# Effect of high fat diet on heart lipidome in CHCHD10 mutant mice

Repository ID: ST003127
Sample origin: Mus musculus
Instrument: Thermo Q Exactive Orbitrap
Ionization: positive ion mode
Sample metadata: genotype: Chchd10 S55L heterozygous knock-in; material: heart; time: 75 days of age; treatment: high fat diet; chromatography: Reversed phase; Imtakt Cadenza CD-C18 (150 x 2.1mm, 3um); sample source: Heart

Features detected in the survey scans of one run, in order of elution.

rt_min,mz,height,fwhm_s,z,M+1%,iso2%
5.21,279.2311,2.4e5,12,-,-,-
5.23,566.3205,4.2e6,7,1,32,-
5.23,548.2735,1.8e6,8,1,30,7
5.23,582.2942,1.7e6,6,1,30,10
5.23,590.3204,1.6e6,7,1,34,6
5.23,606.2943,7.4e5,7,1,28,11
5.23,385.2727,6.4e5,8,1,25,-
5.23,570.2555,3.6e5,17,1,38,-
5.23,564.2482,3.2e5,8,1,35,-
5.23,353.2677,3.1e5,13,1,30,-
5.25,596.3332,2.0e6,8,1,37,7
5.25,267.1712,4.8e5,8,1,14,-
5.27,668.4927,1.0e6,9,1,41,12
5.27,444.3568,3.8e5,13,-,-,-
5.31,516.3054,2.9e5,12,-,-,-
5.31,710.5032,2.6e5,9,1,45,-
5.33,424.3410,5.7e6,7,1,28,4
5.33,494.3230,3.4e6,13,1,27,5
5.33,624.4666,9.8e5,7,1,35,-
5.33,317.2080,3.0e5,7,-,-,-
5.33,412.3410,2.7e5,9,-,-,-
5.35,610.3082,3.3e5,7,-,-,-
5.35,486.3784,3.0e5,9,1,26,-
5.35,604.2907,2.9e5,6,-,-,-
5.35,318.2994,2.6e5,9,-,-,-
5.35,662.2790,2.6e5,7,-,-,-
5.37,558.2943,3.4e6,7,1,31,11
5.37,492.3671,6.7e5,11,1,32,-
5.37,444.3677,5.1e5,7,1,38,-
5.37,627.2980,4.3e5,8,1,32,-
5.37,666.4770,4.1e5,7,1,27,-
5.37,1039.6698,3.6e5,5,1,76,-
5.37,502.3261,3.6e5,7,1,26,-
5.37,512.3341,3.5e5,8,1,32,-
5.37,386.3253,2.8e5,8,-,-,-
5.39,399.2496,1.4e6,6,1,18,-
5.39,580.4400,8.1e5,7,1,29,-
5.39,592.3365,6.7e5,7,1,44,-
5.41,366.3358,7.3e5,6,1,27,-
5.41,554.3671,3.2e5,8,1,22,-
5.41,608.3102,3.2e5,6,-,-,-
5.41,610.3490,3.0e5,6,-,-,-
5.43,572.3335,1.2e6,8,1,45,8
5.43,524.2737,1.2e6,8,1,31,-
5.43,361.2728,5.6e5,7,1,28,-
5.43,279.1584,4.4e5,10,1,20,-
5.43,622.4512,2.8e5,15,1,48,-
5.43,540.2481,2.3e5,5,-,-,-
5.45,554.2866,3.1e6,8,1,29,7
5.45,576.2684,4.7e5,8,1,30,-
5.45,536.4148,4.3e5,7,1,32,-
5.45,546.2562,2.9e5,8,1,30,-
5.45,452.2759,2.6e5,8,-,-,-
5.47,293.2103,2.2e5,8,1,22,-
5.49,338.2293,2.6e5,6,-,-,-
5.49,578.4254,2.4e5,14,-,-,-
5.53,282.2783,4.7e6,7,1,18,2
5.53,786.5983,2.8e6,5,1,50,-
5.53,300.2889,2.7e6,7,1,20,3
5.53,788.6127,1.3e6,6,-,-,-
5.53,810.5983,1.2e6,7,-,-,-
5.53,902.8142,1.0e6,6,1,63,-
5.53,758.5670,8.8e5,4,-,-,-
5.53,876.7981,7.5e5,8,1,71,29
5.53,900.7984,7.5e5,8,1,45,-
5.53,782.5677,7.4e5,11,-,-,-
5.53,874.7831,7.2e5,5,1,58,-
5.53,268.1032,5.7e5,6,-,-,-
5.53,376.2583,4.4e5,5,-,-,-
5.53,655.3145,4.0e5,6,1,46,-
5.53,477.3794,4.0e5,5,-,-,-
5.53,897.7284,3.3e5,8,1,55,15
5.53,921.7285,3.2e5,8,1,59,-
5.53,303.2311,3.0e5,8,-,-,-
5.53,895.7117,2.9e5,7,1,55,-
5.53,898.7836,2.9e5,6,-,-,-
5.53,923.7425,2.7e5,12,1,64,-
5.53,850.7827,2.3e5,5,1,80,-
5.53,412.3409,2.2e5,11,-,-,-
5.55,478.2918,3.1e6,8,1,27,5
5.55,500.2732,5.9e5,8,-,-,-
5.55,337.2727,5.1e5,8,1,23,-
5.55,593.3000,2.7e5,10,1,34,-
5.55,430.3519,2.4e5,12,1,13,-
5.55,930.8457,2.3e5,8,1,58,-
5.57,468.3674,4.1e6,11,1,30,-
5.57,558.2944,3.2e6,7,1,25,-
5.57,528.3075,1.0e6,7,1,30,-
5.57,548.3329,4.5e5,6,1,31,-
5.57,627.2979,3.4e5,10,1,35,-
5.57,610.3079,2.9e5,8,1,40,-
5.57,1039.6691,2.2e5,5,1,54,-
5.57,438.3567,2.2e5,7,-,-,-
5.59,470.3839,1.5e6,7,1,27,-
5.59,295.2261,5.8e5,13,1,19,-
5.59,598.3484,5.3e5,6,1,30,-
5.59,604.2904,2.6e5,7,1,28,-
5.61,450.3568,2.1e6,8,1,27,-
5.61,277.2155,4.4e5,13,-,-,-
5.61,317.2080,3.6e5,13,-,-,-
